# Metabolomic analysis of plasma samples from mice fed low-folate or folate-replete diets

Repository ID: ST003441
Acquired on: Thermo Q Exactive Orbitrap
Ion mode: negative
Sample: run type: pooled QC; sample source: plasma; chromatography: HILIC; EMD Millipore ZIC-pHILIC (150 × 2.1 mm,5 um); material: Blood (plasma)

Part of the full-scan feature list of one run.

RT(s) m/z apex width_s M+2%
660 98.974 2.5e4 17 -
661 336.888 1.4e5 19 -
661 356.863 1.1e5 19 -
661 316.955 8.1e4 12 -
661 391.947 7.4e4 17 -
661 260.893 7.3e4 35 -
661 286.014 6.6e4 64 -
661 136.950 6.5e4 54 -
661 182.997 6.4e4 12 -
661 358.889 6.0e4 15 -
661 380.870 5.4e4 23 -
661 252.974 3.4e4 8 -
661 238.899 3.4e4 27 -
661 154.997 3.0e4 7 -
661 255.913 3.0e4 12 -
661 72.993 3.0e4 13 -
661 462.935 3.0e4 20 -
661 478.829 2.8e4 25 -
661 282.253 2.6e4 15 -
661 173.010 2.4e4 19 -
661 278.891 2.3e4 23 -
661 256.910 2.3e4 14 -
661 150.002 2.2e4 26 -
662 308.058 2.3e5 45 -
662 105.020 1.4e5 30 -
662 71.014 1.1e5 13 -
662 238.911 6.2e4 30 -
662 456.847 5.1e4 15 -
662 230.913 4.6e4 12 -
662 278.921 4.3e4 49 -
662 280.910 4.0e4 25 -
662 184.962 4.0e4 205 -
662 216.917 3.3e4 29 -
662 259.914 2.9e4 35 -
662 232.911 2.8e4 10 -
662 236.874 2.5e4 23 -
663 396.855 7.9e4 21 -
663 220.900 7.7e4 27 -
663 470.921 7.3e4 15 -
663 237.988 6.5e4 15 -
663 294.906 5.5e4 29 -
663 384.958 5.2e4 15 -
663 189.005 2.7e4 6 -
663 199.948 2.4e4 30 -
664 125.900 1.5e5 10 -
664 132.975 2.7e4 5 -
664 78.967 2.6e4 179 -
666 214.940 6.5e4 64 -
666 200.944 6.0e4 39 -
666 197.013 2.7e4 19 -
667 158.945 9.9e4 62 -
667 176.944 7.4e4 38 -
667 428.018 4.5e4 25 -
667 276.867 2.9e4 25 -
667 394.941 2.6e4 7 -
668 258.992 6.4e4 17 -
668 360.870 6.3e4 52 -
668 337.892 3.8e4 21 -
668 338.871 3.5e4 37 -
668 374.856 3.0e4 24 -
668 214.928 2.9e4 21 -
668 172.993 2.8e4 37 -
669 424.050 6.9e4 26 -
669 192.920 5.1e4 64 -
669 376.855 3.4e4 43 -
669 419.012 3.4e4 43 -
669 354.873 2.5e4 30 -
670 295.881 6.2e4 19 -
670 461.161 2.5e4 92 -
672 331.902 9.1e4 31 -
672 314.897 3.1e4 42 -
672 240.890 2.9e4 57 -
672 335.158 2.6e4 11 -
673 307.152 9.9e4 12 -
673 480.829 4.2e4 33 -
673 307.996 3.4e4 60 -
673 293.136 3.3e4 10 -
674 306.077 1.0e5 54 -
674 421.067 1.0e5 15 -
674 256.896 7.2e4 68 -
674 187.109 3.4e4 10 -
674 141.003 2.8e4 20 -
674 241.145 2.4e4 40 -
674 386.036 2.2e4 29 -
675 196.929 1.5e5 63 -
675 218.911 4.0e4 60 -
675 390.951 3.5e4 44 -
675 397.866 3.2e4 37 -
675 217.036 2.7e4 13 -
675 203.068 2.6e4 13 -
675 198.993 2.2e4 18 -
676 230.997 3.4e4 10 -
678 261.008 9.8e4 19 -
678 224.916 9.6e4 78 -
678 229.047 7.3e4 19 -
678 203.104 5.5e4 11 -
678 274.907 4.9e4 54 -
678 270.935 4.1e4 32 -
679 439.097 3.0e4 12 -
679 296.889 2.4e4 47 -
